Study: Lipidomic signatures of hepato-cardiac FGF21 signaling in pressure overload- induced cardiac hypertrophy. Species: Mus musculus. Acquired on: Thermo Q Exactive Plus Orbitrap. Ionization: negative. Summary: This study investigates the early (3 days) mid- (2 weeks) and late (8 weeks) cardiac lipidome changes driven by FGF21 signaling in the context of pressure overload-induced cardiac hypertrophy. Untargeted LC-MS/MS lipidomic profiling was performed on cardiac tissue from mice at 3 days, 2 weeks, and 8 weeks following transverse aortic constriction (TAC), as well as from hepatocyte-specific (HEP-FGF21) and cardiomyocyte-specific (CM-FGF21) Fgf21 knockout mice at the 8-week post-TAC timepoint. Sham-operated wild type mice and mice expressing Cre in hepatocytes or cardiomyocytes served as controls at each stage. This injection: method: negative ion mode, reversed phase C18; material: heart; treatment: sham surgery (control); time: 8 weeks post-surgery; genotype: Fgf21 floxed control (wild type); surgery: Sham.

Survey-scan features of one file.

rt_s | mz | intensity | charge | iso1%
499 | 936.4105 | 9.5e4 | - | -
499 | 262.9950 | 7.6e4 | - | -
499 | 932.4116 | 6.6e4 | - | -
499 | 483.0455 | 6.4e4 | - | -
500 | 599.5011 | 2.1e5 | - | -
500 | 938.4104 | 1.1e5 | - | -
500 | 809.5541 | 7.9e4 | - | -
500 | 381.0198 | 7.0e4 | - | -
500 | 150.8882 | 6.4e4 | - | -
500 | 935.4108 | 6.4e4 | - | -
500 | 693.0380 | 6.2e4 | - | -
500 | 844.5637 | 1.6e5 | - | -
500 | 838.5972 | 1.2e5 | - | -
500 | 968.5696 | 1.1e5 | - | -
500 | 341.0043 | 1.0e5 | - | -
500 | 210.8476 | 1.0e5 | - | -
500 | 1004.5230 | 9.2e4 | - | -
500 | 545.0255 | 7.8e4 | - | -
500 | 152.9956 | 7.8e4 | - | -
500 | 481.0127 | 7.4e4 | - | -
500 | 479.0338 | 7.4e4 | - | -
500 | 171.0063 | 6.9e4 | - | -
501 | 861.4574 | 2.0e5 | - | -
501 | 178.8576 | 1.8e5 | - | -
501 | 862.5969 | 1.1e5 | - | -
501 | 839.6195 | 1.0e5 | - | -
501 | 204.9885 | 9.6e4 | - | -
501 | 824.4546 | 9.6e4 | - | -
501 | 633.0371 | 7.7e4 | - | -
501 | 577.0314 | 7.6e4 | - | -
501 | 179.8559 | 7.6e4 | - | -
501 | 317.0068 | 7.3e4 | - | -
501 | 575.0527 | 6.7e4 | - | -
501 | 368.9996 | 6.6e4 | - | -
501 | 513.0192 | 6.6e4 | - | -
501 | 653.0447 | 6.3e4 | - | -
502 | 176.8580 | 1.2e5 | - | -
502 | 281.0054 | 9.3e4 | - | -
502 | 941.4716 | 9.2e4 | - | -
502 | 477.0382 | 8.8e4 | - | -
502 | 597.0549 | 8.6e4 | - | -
502 | 607.0592 | 7.6e4 | - | -
502 | 595.0227 | 6.3e4 | - | -
503 | 969.5730 | 1.2e5 | - | -
503 | 549.0380 | 6.7e4 | - | -
503 | 553.0503 | 6.2e4 | - | -
503 | 180.8548 | 8.2e4 | - | -
504 | 871.5828 | 1.8e5 | - | -
504 | 391.2265 | 1.2e5 | - | -
504 | 431.0161 | 1.0e5 | - | -
504 | 527.0345 | 8.9e4 | - | -
504 | 214.8457 | 8.4e4 | - | -
504 | 643.0403 | 8.3e4 | - | -
504 | 218.9880 | 1.6e5 | - | -
504 | 383.0165 | 9.1e4 | - | -
504 | 200.9971 | 7.8e4 | - | -
504 | 557.0252 | 6.7e4 | - | -
504 | 673.0504 | 6.5e4 | - | -
505 | 730.6183 | 1.1e5 | - | -
505 | 796.5763 | 7.3e4 | - | -
506 | 808.5505 | 1.5e5 | - | -
506 | 805.5597 | 1.0e5 | - | -
506 | 210.8478 | 9.0e4 | - | -
506 | 267.0097 | 9.0e4 | - | -
506 | 726.5358 | 1.9e5 | - | -
506 | 834.5663 | 1.4e5 | - | -
506 | 786.5467 | 1.2e5 | - | -
506 | 413.0261 | 7.9e4 | - | -
507 | 182.8554 | 1.5e5 | - | -
508 | 913.5823 | 1.8e5 | - | -
508 | 327.2332 | 1.2e5 | - | -
508 | 248.9732 | 2.0e5 | - | -
508 | 791.2698 | 1.9e5 | 1 | 58
508 | 559.0412 | 1.1e5 | - | -
509 | 283.2642 | 2.5e5 | - | -
509 | 833.6023 | 1.1e5 | - | -
509 | 772.5313 | 1.0e5 | - | -
510 | 858.5279 | 2.8e5 | - | -
510 | 795.5736 | 2.0e5 | - | -
510 | 206.8500 | 1.2e5 | - | -
510 | 214.8507 | 1.0e5 | - | -
510 | 178.8574 | 1.5e5 | - | -
510 | 391.2263 | 9.5e4 | - | -
511 | 789.8040 | 1.6e5 | - | -
512 | 474.2863 | 8.2e4 | - | -
512 | 413.0257 | 9.6e4 | - | -
512 | 181.0859 | 8.2e4 | - | -
512 | 309.1742 | 7.6e4 | - | -
512 | 211.8481 | 7.2e4 | - | -
512 | 401.0059 | 6.5e4 | - | -
513 | 243.8238 | 1.3e5 | - | -
513 | 210.8474 | 1.3e5 | - | -
513 | 363.0295 | 8.8e4 | - | -
513 | 353.0246 | 7.4e4 | - | -
514 | 200.8579 | 4.2e5 | - | -
514 | 916.4816 | 3.2e5 | 1 | 47
514 | 182.8554 | 1.6e5 | - | -
514 | 559.0411 | 9.6e4 | - | -
514 | 381.0198 | 8.8e4 | - | -
514 | 283.0013 | 7.5e4 | - | -
